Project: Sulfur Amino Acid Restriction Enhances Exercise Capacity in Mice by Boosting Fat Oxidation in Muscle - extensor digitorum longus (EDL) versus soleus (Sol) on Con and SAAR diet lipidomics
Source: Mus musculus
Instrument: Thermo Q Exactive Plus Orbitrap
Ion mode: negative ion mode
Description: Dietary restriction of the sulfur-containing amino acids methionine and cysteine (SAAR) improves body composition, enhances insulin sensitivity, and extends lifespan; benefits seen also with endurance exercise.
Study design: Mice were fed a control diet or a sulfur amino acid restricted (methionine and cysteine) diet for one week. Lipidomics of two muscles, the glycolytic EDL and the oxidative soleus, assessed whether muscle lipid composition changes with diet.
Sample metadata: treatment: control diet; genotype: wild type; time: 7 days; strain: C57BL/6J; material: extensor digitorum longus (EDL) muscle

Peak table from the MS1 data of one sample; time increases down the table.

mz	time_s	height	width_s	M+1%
425.400	606	6.3e5	11	32
537.452	606	3.9e5	18	48
953.828	606	3.9e5	12	78
497.421	606	3.8e5	17	35
367.321	606	3.8e5	12	-
525.452	606	3.3e5	14	-
789.636	606	3.2e5	11	49
404.296	606	3.2e5	14	-
543.441	606	2.8e5	10	48
451.379	606	2.7e5	11	-
507.441	606	2.6e5	14	45
375.290	606	2.6e5	54	-
775.620	606	2.6e5	21	-
239.121	606	2.4e5	10	-
834.603	606	1.8e5	10	-
512.440	606	1.5e5	25	-
817.630	606	1.5e5	11	-
817.541	606	1.4e5	10	-
813.597	607	8.0e5	15	66
965.759	607	6.3e5	12	64
806.607	607	4.6e5	14	-
495.442	607	4.0e5	11	32
857.594	607	3.3e5	12	-
484.084	607	1.7e5	10	-
852.613	607	1.6e5	6	-
473.364	607	1.4e5	25	-
941.828	609	6.6e5	10	70
335.220	609	3.1e5	15	-
831.490	609	3.0e5	10	38
521.457	609	2.5e5	15	-
848.444	609	1.7e5	11	-
377.306	609	1.7e5	42	-
547.226	609	1.6e5	17	-
993.787	609	1.5e5	11	-
425.218	610	2.4e5	13	34
282.244	610	2.3e5	8	-
853.507	610	1.8e5	15	-
411.218	610	1.6e5	8	-
558.437	610	1.6e5	11	-
979.577	610	1.6e5	10	-
281.249	612	1.4e6	14	19
499.364	612	4.3e5	11	43
405.300	612	2.4e5	19	-
505.426	612	2.0e5	17	-
441.395	612	1.7e5	13	-
845.469	612	1.5e5	8	-
497.327	612	1.4e5	8	-
785.447	613	1.9e5	10	-
641.426	613	1.7e5	10	-
855.487	613	1.6e5	8	-
421.369	614	8.0e5	20	29
711.448	616	1.8e5	8	40
846.550	617	4.0e5	22	48
505.388	617	3.0e5	11	36
311.259	617	2.4e5	13	-
491.359	619	7.2e5	10	25
459.361	619	6.6e5	10	26
486.380	619	2.4e5	10	36
335.179	619	1.9e5	11	-
475.378	619	1.6e5	11	-
386.328	620	8.5e5	10	25
323.221	620	8.3e5	10	20
327.254	620	6.0e5	7	-
904.555	620	5.1e5	25	53
291.233	620	2.8e5	36	-
293.249	620	2.3e5	28	-
733.566	621	3.1e5	13	64
956.587	621	2.7e5	27	62
493.426	623	1.2e6	17	38
757.611	623	3.9e5	14	58
760.588	623	3.4e5	7	53
556.422	623	2.7e5	15	-
894.550	623	2.3e5	25	51
397.332	623	2.2e5	11	-
467.374	623	2.1e5	14	34
655.443	623	2.0e5	10	45
577.484	623	1.4e5	38	-
497.291	624	5.8e5	10	39
529.403	624	1.6e5	13	-
837.512	624	1.5e5	34	-
409.236	626	4.0e5	10	27
439.416	626	3.8e5	11	30
822.552	626	3.2e5	22	55
963.584	626	2.9e5	11	66
368.316	626	2.0e5	10	-
461.348	627	6.0e5	10	25
975.547	627	5.3e5	10	66
341.306	627	2.8e5	32	-
872.566	627	2.4e5	21	45
961.569	627	2.3e5	8	-
337.194	627	2.2e5	11	-
283.243	627	2.2e5	8	-
205.160	627	2.0e5	10	-
979.844	627	2.0e5	8	58
854.519	628	1.2e6	31	47
349.157	628	9.6e5	10	18
361.236	628	8.0e5	8	22
555.325	628	3.3e5	8	37
583.474	628	2.1e5	7	-
433.332	628	1.8e5	15	-
